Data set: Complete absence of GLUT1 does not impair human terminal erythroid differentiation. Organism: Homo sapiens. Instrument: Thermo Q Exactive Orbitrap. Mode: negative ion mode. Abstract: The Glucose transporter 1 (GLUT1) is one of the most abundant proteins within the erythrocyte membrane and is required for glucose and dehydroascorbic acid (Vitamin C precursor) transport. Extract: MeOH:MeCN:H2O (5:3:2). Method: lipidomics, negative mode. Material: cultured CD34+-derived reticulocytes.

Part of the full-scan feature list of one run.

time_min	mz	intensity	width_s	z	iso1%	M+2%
3.44	824.5409	1.4e5	6	-	-	-
3.44	835.5824	1.3e5	2	1	49	-
3.44	519.3905	1.3e5	11	-	-	-
3.44	929.5837	1.2e5	3	-	-	-
3.44	902.5653	1.0e5	2	-	-	-
3.44	806.5361	9.8e4	3	-	-	-
3.44	866.4634	7.0e4	7	-	-	-
3.44	810.5656	5.6e4	8	-	-	-
3.44	216.1239	3.2e4	54	-	-	-
3.45	672.5574	1.6e5	2	-	-	-
3.45	952.6261	1.4e5	2	1	58	-
3.45	851.5175	1.2e5	2	1	35	-
3.45	675.5322	1.1e5	2	-	-	-
3.45	622.5422	8.9e4	2	-	-	-
3.45	882.6226	4.1e4	3	-	-	-
3.45	229.1444	3.9e4	87	-	-	-
3.45	181.0976	3.2e4	32	-	-	-
3.46	878.6284	1.8e5	3	1	63	-
3.46	730.5395	1.1e5	3	-	-	-
3.46	663.6306	7.1e4	3	-	-	-
3.46	781.5699	6.3e4	2	-	-	-
3.46	695.5476	6.2e4	2	-	-	-
3.46	859.6235	5.3e4	5	-	-	-
3.47	856.5490	1.2e5	3	-	-	-
3.47	859.5229	9.4e4	1	-	-	-
3.47	800.5572	8.9e4	4	1	45	-
3.47	832.5066	6.5e4	3	-	-	-
3.47	537.3830	5.7e4	9	-	-	-
3.48	850.4697	1.1e5	3	-	-	-
3.48	1192.2796	1.0e5	2	-	-	-
3.48	451.4521	9.8e4	4	-	-	-
3.48	536.3808	9.4e4	10	-	-	-
3.48	1190.2817	9.2e4	2	-	-	-
3.48	816.6108	4.3e4	2	-	-	-
3.48	883.6193	4.2e4	4	-	-	-
3.48	936.6304	3.4e4	2	-	-	-
3.49	808.5065	1.6e5	3	1	53	-
3.49	858.5632	1.1e5	3	1	58	-
3.49	931.6001	1.1e5	3	1	65	-
3.49	927.5076	9.0e4	3	-	-	-
3.49	1023.5873	9.0e4	3	-	-	-
3.49	946.5815	7.6e4	4	1	68	-
3.49	926.5104	5.3e4	2	-	-	-
3.49	892.5573	5.3e4	2	-	-	-
3.49	925.6631	5.2e4	2	-	-	-
3.49	769.6208	4.1e4	3	-	-	-
3.49	353.3428	2.4e4	6	-	-	-
3.50	795.6353	1.7e5	2	1	54	-
3.50	951.6790	1.6e5	3	1	51	-
3.50	839.5580	1.6e5	4	-	-	-
3.50	633.6195	1.5e5	3	1	53	-
3.50	861.5381	9.1e4	4	1	38	-
3.50	875.6099	7.0e4	5	-	-	-
3.50	465.4678	6.7e4	5	-	-	-
3.50	907.5532	4.3e4	3	-	-	-
3.50	211.9190	2.8e4	16	-	-	-
3.51	895.6924	7.5e4	3	-	-	-
3.51	677.5506	3.6e4	5	-	-	-
3.52	470.2616	2.3e4	2	-	-	-
3.53	857.6781	1.5e5	4	1	58	-
3.53	698.3295	7.0e4	2	-	-	-
3.53	860.6497	6.2e4	2	-	-	-
3.53	238.9481	4.0e4	24	-	-	-
3.53	144.1101	1.9e4	2	-	-	-
3.53	697.3279	9.1e4	2	-	-	-
3.53	675.5214	7.6e4	4	-	-	-
3.53	882.6596	6.3e4	4	-	-	-
3.53	737.5961	3.6e4	2	-	-	-
3.53	240.9248	3.2e4	32	-	-	-
3.54	651.5214	1.3e5	2	1	44	-
3.54	832.6440	1.2e5	3	1	53	-
3.54	863.5545	8.9e4	2	-	-	-
3.54	836.5444	7.5e4	6	-	-	-
3.54	409.4054	5.9e4	5	-	-	-
3.54	835.6177	4.4e4	2	-	-	-
3.54	271.9408	4.2e4	23	-	-	-
3.54	283.0289	2.4e4	4	-	-	-
3.54	239.9457	2.3e4	3	-	-	-
3.55	705.6774	5.1e4	3	-	-	-
3.55	127.0502	2.0e4	21	-	-	-
3.56	677.5378	6.6e4	2	-	-	-
3.56	908.6761	4.6e4	2	-	-	-
3.56	236.9919	4.5e4	18	-	-	-
3.56	143.9904	3.7e4	13	-	-	-
3.56	231.1349	2.5e4	15	-	-	-
3.56	299.0065	2.5e4	11	-	-	-
3.56	228.1240	2.4e4	43	-	-	-
3.56	337.2367	2.2e4	19	-	-	-
3.56	804.5912	6.2e4	2	-	-	-
3.56	797.6525	5.9e4	2	1	65	-
3.56	953.6960	5.6e4	2	1	56	-
3.56	131.0702	1.7e4	4	-	-	-
3.57	288.1821	2.0e4	4	-	-	-
3.57	145.0860	1.9e4	3	-	-	-
3.58	675.6670	8.2e4	4	1	54	-
3.58	493.4996	5.5e4	5	1	43	-
3.58	897.7083	5.3e4	2	-	-	-
3.58	627.5216	3.4e4	2	-	-	-
3.58	171.8845	3.0e4	22	-	-	-
3.58	249.8921	2.7e4	32	-	-	-
3.58	246.8954	2.4e4	17	-	-	-
3.58	219.8753	2.3e4	18	-	-	-
3.58	245.9031	2.2e4	14	-	-	-
3.59	423.4213	8.6e4	3	-	-	-
3.59	244.8970	4.5e4	17	-	-	-
3.60	653.5373	5.1e4	2	-	-	-
3.60	186.1574	2.2e4	24	-	-	-
3.60	197.1291	1.8e4	4	-	-	-
3.61	507.5151	5.2e4	5	1	44	-
3.61	765.6255	2.9e4	2	-	-	-
3.61	678.6050	2.8e4	2	-	-	-
3.61	202.9869	2.4e4	11	-	-	-
3.61	239.9458	2.2e4	14	-	-	-
3.61	704.6214	1.5e5	2	1	48	-
3.61	707.5957	1.4e5	2	1	36	-
3.61	680.5773	5.1e4	2	-	-	-
3.61	681.5804	4.7e4	2	-	-	-
3.61	818.5475	3.3e4	21	-	-	-
3.61	817.5374	2.5e4	8	-	-	-
3.61	148.0758	2.1e4	11	-	-	-
3.61	144.1101	2.0e4	6	-	-	-
3.61	867.5517	2.0e4	3	-	-	-
3.61	299.1867	1.9e4	3	-	-	-
3.61	191.1072	1.8e4	4	-	-	-
3.61	153.0912	1.7e4	6	-	-	-
3.62	217.8779	5.3e4	24	-	-	-
3.62	747.7243	4.7e4	3	-	-	-
3.62	847.6274	4.0e4	11	-	-	-
3.62	804.5790	2.5e4	2	-	-	-
3.62	680.5519	1.8e4	3	-	-	-
3.63	231.9434	2.8e4	23	-	-	-
3.63	846.5708	4.4e4	16	-	-	-
3.63	816.5350	4.1e4	18	-	-	-
3.63	437.4368	2.6e4	3	-	-	-
3.63	297.2801	2.2e4	67	-	-	-
3.63	180.1023	2.1e4	9	-	-	-
3.64	843.5511	7.1e4	18	-	-	-
3.64	243.8944	2.8e4	15	-	-	-
3.64	204.9241	2.1e4	14	-	-	-
3.65	792.5311	1.5e5	18	1	49	-
3.65	717.7141	7.1e4	4	1	60	-
3.65	790.5363	2.3e4	9	-	-	-
3.65	869.5667	2.2e4	7	-	-	-
3.65	397.3327	2.2e4	26	-	-	-
3.65	155.0817	2.1e4	10	-	-	-
3.65	131.0703	2.0e4	32	-	-	-
3.66	655.5531	7.4e4	2	1	54	-
3.66	535.5465	4.7e4	5	-	-	-
3.66	145.0860	2.0e4	61	-	-	-
3.66	126.0549	1.8e4	7	-	-	-
3.67	619.4837	2.2e4	6	-	-	-
3.67	327.2546	1.8e4	5	-	-	-
3.67	451.4527	6.3e4	3	-	-	-
3.67	195.1134	2.2e4	9	-	-	-
3.68	789.7712	3.7e4	3	1	62	-
3.68	1159.1694	2.2e4	3	-	-	-
3.68	198.0767	1.7e4	2	-	-	-
3.69	782.5472	3.0e4	14	-	-	-
3.69	680.4790	2.5e4	15	-	-	-
3.69	653.4601	2.2e4	8	-	-	-
3.69	211.0974	1.7e4	3	-	-	-
3.70	1173.7626	5.1e4	2	2	111	-
3.70	549.5623	4.7e4	4	-	-	-
3.70	151.0867	2.5e4	41	-	-	-
3.70	465.4678	2.1e4	5	-	-	-
3.70	178.9776	1.7e4	4	-	-	-
3.70	1158.1712	1.6e4	4	-	-	-
3.70	395.3897	1.6e4	4	-	-	-
3.70	606.4493	2.8e4	12	-	-	-
3.70	172.0972	2.3e4	40	-	-	-
3.70	801.5045	1.9e4	7	-	-	-
3.70	170.0815	1.9e4	39	-	-	-
3.70	194.8529	1.9e4	14	-	-	-
3.70	151.0503	1.8e4	15	-	-	-
3.70	207.1135	1.8e4	4	-	-	-
3.71	282.2521	2.5e4	24	-	-	-
3.71	197.0927	2.0e4	10	-	-	-
3.71	172.1416	1.9e4	13	-	-	-
3.71	389.1825	1.7e4	6	-	-	-
3.72	683.5843	8.6e4	3	1	49	-
3.72	759.7610	6.2e4	4	1	55	-
3.72	197.1291	1.7e4	2	-	-	-
3.72	197.1542	1.9e4	8	-	-	-
3.72	875.1467	1.8e4	3	-	-	-
3.72	191.1072	1.7e4	18	-	-	-
3.72	423.3852	1.5e4	4	-	-	-
3.73	794.5477	8.2e4	18	1	53	-
3.73	189.9790	2.5e4	47	-	-	-
3.73	744.5539	2.1e4	3	-	-	-
3.73	271.1919	1.7e4	7	-	-	-
3.74	479.4839	3.5e4	2	-	-	-
3.74	831.8186	3.0e4	3	-	-	-
3.74	470.2617	2.3e4	68	-	-	-
3.74	258.9008	1.8e4	7	-	-	-
3.74	827.5209	1.8e4	4	-	-	-
3.74	214.9238	1.7e4	6	-	-	-
3.74	255.0876	1.6e4	3	-	-	-
3.74	142.0193	1.6e4	5	-	-	-
3.75	577.5938	5.0e4	4	1	44	-
3.75	691.5201	3.1e4	17	-	-	-
3.75	680.5508	3.0e4	11	-	-	-
3.75	415.1982	1.9e4	8	-	-	-
3.75	403.1982	1.8e4	3	-	-	-
3.75	411.3485	1.6e4	4	-	-	-
3.75	161.9128	8.9e4	74	-	-	-
3.75	234.1580	1.9e4	18	-	-	-
3.75	220.9957	1.8e4	5	-	-	-
3.75	1157.1710	1.5e4	3	-	-	-
3.76	591.6093	4.2e4	4	1	55	-
3.76	145.8645	3.9e4	15	-	-	-
3.76	702.5433	2.7e4	6	-	-	-
3.77	677.5508	1.3e5	14	-	-	-
3.77	704.5700	1.2e5	17	1	59	-
3.77	642.5758	6.1e4	15	-	-	-
3.77	801.8081	5.0e4	4	1	63	-
3.77	761.3917	2.1e4	3	-	-	-
3.77	493.5000	2.0e4	2	-	-	-
3.77	376.1853	1.7e4	8	-	-	-
3.78	164.0821	1.7e4	7	-	-	-
3.78	269.1763	1.6e4	6	-	-	-
3.79	704.5991	2.4e4	9	-	-	-
3.79	221.9709	2.2e4	14	-	-	-
3.79	643.5779	1.9e4	8	-	-	-
3.79	221.1546	1.6e4	4	-	-	-
3.79	171.1131	1.8e4	18	-	-	-
3.80	507.5151	2.5e4	7	-	-	-
3.80	873.8658	2.2e4	2	-	-	-
3.80	1026.1657	1.9e4	9	-	-	-
3.80	325.3115	1.7e4	4	-	-	-
3.81	145.8643	2.5e4	2	-	-	-
3.81	706.5732	2.2e4	8	-	-	-
3.81	688.5798	1.6e4	4	-	-	-
3.82	641.5731	1.2e5	16	-	-	-
3.82	678.5536	7.9e4	12	-	-	-
3.82	679.5484	6.5e4	12	-	-	-
3.82	619.6408	4.2e4	5	1	55	-
3.82	633.6565	4.0e4	5	1	50	-
3.82	762.5607	3.8e4	11	-	-	-
3.82	687.5796	1.9e4	7	-	-	-
3.82	245.9837	1.6e4	5	-	-	-
3.83	844.8583	2.3e4	4	-	-	-
3.83	362.0451	1.9e4	17	-	-	-
3.84	180.1024	1.8e4	3	-	-	-
3.84	183.0041	1.6e4	3	-	-	-
3.84	144.1101	1.6e4	4	-	-	-
3.85	761.5591	6.3e4	10	-	-	-
3.85	209.9449	2.6e4	11	-	-	-
3.85	398.1162	2.1e4	10	-	-	-
3.85	197.1542	1.9e4	3	-	-	-
3.85	371.0664	1.7e4	8	-	-	-
3.85	172.1417	1.6e4	4	-	-	-
3.85	141.0910	1.5e4	5	-	-	-
3.85	214.9238	1.5e4	4	-	-	-
3.86	327.2545	2.2e4	8	-	-	-
3.86	277.1448	2.1e4	24	-	-	-
3.86	220.9957	1.7e4	2	-	-	-
3.86	270.2157	1.5e4	7	-	-	-
3.86	661.6879	3.3e4	4	-	-	-
3.86	299.0445	2.2e4	7	-	-	-
3.86	151.0503	1.9e4	24	-	-	-
3.86	289.0319	1.6e4	9	-	-	-
3.87	267.1241	1.4e4	7	-	-	-
3.88	304.0862	5.1e4	65	-	-	-
3.88	691.5661	2.8e4	16	-	-	-
3.89	403.0006	2.2e4	23	-	-	-
3.89	212.1289	2.1e4	24	-	-	-
3.89	126.0549	2.0e4	20	-	-	-
3.89	198.0768	1.7e4	4	-	-	-
3.89	207.1136	1.6e4	4	-	-	-
3.89	277.0671	1.4e5	63	-	-	-
3.89	675.7034	3.3e4	4	1	59	-
3.89	145.8645	3.0e4	6	-	-	-
3.89	225.1494	1.7e4	11	-	-	-
3.89	195.8506	1.7e4	6	-	-	-
3.90	279.0642	4.5e4	63	-	-	-
3.90	885.9027	3.1e4	4	-	-	-
3.90	467.1239	2.1e4	38	-	-	-
3.91	266.1518	2.0e4	9	-	-	-
3.91	310.0039	1.8e4	7	-	-	-
3.91	821.6478	1.7e4	7	-	-	-
3.92	180.1024	2.1e4	3	-	-	-
3.92	297.1348	2.1e4	17	-	-	-
3.92	1159.1705	2.1e4	10	-	-	-
3.92	1157.1709	2.0e4	5	-	-	-
3.92	255.0878	1.9e4	15	-	-	-
3.92	848.6683	1.8e4	11	-	-	-
3.92	231.1237	1.8e4	25	-	-	-
3.92	195.1134	1.5e4	8	-	-	-
3.92	615.1709	1.5e4	4	-	-	-
3.92	240.0585	1.4e4	3	-	-	-
3.92	927.9489	2.4e4	4	-	-	-
3.92	165.0661	1.8e4	13	-	-	-
3.93	183.0364	1.3e5	65	-	-	-
3.94	773.6348	3.5e4	19	-	-	-
3.94	145.8644	3.4e4	5	-	-	-
3.94	156.0657	1.8e4	7	-	-	-
3.94	221.1546	1.6e4	7	-	-	-
3.94	373.0939	2.8e4	59	-	-	-
3.94	341.2334	2.0e4	14	-	-	-
3.94	478.2166	1.9e4	4	-	-	-
3.94	197.1292	1.6e4	5	-	-	-
3.95	703.7345	2.8e4	4	-	-	-
3.95	154.0501	1.9e4	13	-	-	-
3.95	490.2538	1.7e4	2	-	-	-
3.95	341.2701	1.6e4	6	-	-	-
3.95	343.2130	1.5e4	3	-	-	-
3.96	717.7502	2.6e4	4	-	-	-
3.96	246.8954	1.6e4	4	-	-	-
3.96	144.1101	1.5e4	6	-	-	-
3.97	785.6713	8.6e4	18	1	63	31
3.97	359.1717	3.1e4	68	-	-	-
3.97	362.2867	1.6e4	10	-	-	-
3.98	311.1691	1.5e5	70	-	-	-
3.98	369.3014	2.5e4	70	-	-	-
3.98	423.3849	1.8e4	40	-	-	-
3.98	859.7081	2.8e4	22	-	-	-
3.98	385.1875	2.1e4	10	-	-	-
3.98	745.7823	1.9e4	4	-	-	-
3.98	401.1824	1.9e4	13	-	-	-
3.98	231.0869	1.7e4	4	-	-	-
3.99	344.0779	4.6e4	56	-	-	-
3.99	343.1918	2.5e4	67	-	-	-
3.99	150.0551	1.7e4	3	-	-	-
3.99	299.2233	1.5e4	4	-	-	-
4.00	144.0656	4.1e4	53	-	-	-
4.00	188.1286	1.7e4	14	-	-	-
4.00	761.3916	2.0e4	8	-	-	-
4.01	326.1881	3.8e4	69	-	-	-
4.01	469.0297	2.3e4	27	-	-	-
4.01	774.6373	2.2e4	14	-	-	-
4.01	403.1983	2.1e4	19	-	-	-
4.01	311.1505	1.4e4	3	-	-	-
4.02	313.1299	2.1e4	7	-	-	-
4.02	269.1398	1.9e4	16	-	-	-
4.02	291.1607	1.8e4	12	-	-	-
4.02	207.1135	1.8e4	7	-	-	-
4.02	341.2699	1.6e4	8	-	-	-
4.03	340.2035	2.2e4	45	-	-	-
4.03	176.8254	1.4e4	3	-	-	-
4.04	231.1349	2.4e4	25	-	-	-
4.04	759.7968	2.2e4	4	-	-	-
4.04	283.2287	1.6e4	3	-	-	-
4.04	155.8647	5.2e4	52	-	-	-
4.04	226.1447	2.3e4	22	-	-	-
4.04	153.0660	2.3e4	44	-	-	-
4.04	475.3820	2.1e4	9	-	-	-
4.04	180.1023	2.0e4	9	-	-	-
4.04	159.0766	1.9e4	5	-	-	-
4.04	197.0927	1.9e4	29	-	-	-
4.04	168.0658	1.8e4	27	-	-	-
4.04	231.0870	1.8e4	3	-	-	-
4.04	195.1134	1.7e4	9	-	-	-
4.05	145.8644	3.5e4	4	-	-	-
4.05	150.8886	2.1e4	28	-	-	-
4.05	267.1240	1.9e4	10	-	-	-
4.05	299.1140	1.6e4	5	-	-	-
4.05	236.1053	1.6e4	4	-	-	-
4.05	240.0586	1.6e4	6	-	-	-
4.05	153.8677	7.8e4	50	-	-	-
4.05	186.1130	2.2e4	23	-	-	-
4.05	155.0816	1.7e4	4	-	-	-
4.05	253.1449	1.7e4	4	-	-	-
4.05	148.0758	1.7e4	8	-	-	-
4.05	157.0609	1.6e4	2	-	-	-
4.05	362.0451	1.6e4	3	-	-	-
4.06	445.2428	2.5e4	57	-	-	-
4.06	179.0740	1.9e4	25	-	-	-
4.06	254.0422	1.9e4	22	-	-	-
4.07	367.2620	3.0e4	49	-	-	-
4.07	355.1770	1.9e4	6	-	-	-
4.07	156.0657	1.8e4	3	-	-	-
4.07	445.2089	1.7e4	4	-	-	-
4.07	271.9412	1.5e4	4	-	-	-
4.08	285.2711	2.3e4	72	-	-	-
4.08	266.1518	1.8e4	8	-	-	-
4.08	606.4490	1.7e4	15	-	-	-
4.08	471.2608	1.8e4	4	-	-	-
4.08	478.2164	1.7e4	5	-	-	-
4.08	317.1246	1.7e4	7	-	-	-
4.08	197.1291	1.6e4	5	-	-	-
4.08	355.2857	1.5e4	3	-	-	-
4.08	195.1021	1.4e4	3	-	-	-
4.09	347.0356	2.1e4	12	-	-	-
4.09	259.0824	1.7e4	5	-	-	-
4.09	221.1545	1.5e4	5	-	-	-
4.09	348.0722	1.5e4	5	-	-	-
4.09	193.0863	1.5e4	4	-	-	-
4.10	145.8644	4.1e4	3	-	-	-
4.10	362.2867	1.8e4	8	-	-	-
4.10	154.0500	1.8e4	13	-	-	-
4.10	270.2158	1.8e4	4	-	-	-
4.10	299.0444	1.7e4	3	-	-	-
4.10	490.2535	1.7e4	3	-	-	-
4.10	155.0817	1.6e4	3	-	-	-
4.11	534.1347	1.8e4	17	-	-	-
4.11	968.1952	1.8e4	14	-	-	-
4.11	161.0995	1.4e4	3	-	-	-
4.13	393.9450	1.9e4	2	-	-	-
4.13	387.1670	2.0e4	23	-	-	-
4.13	229.0715	1.4e4	3	-	-	-
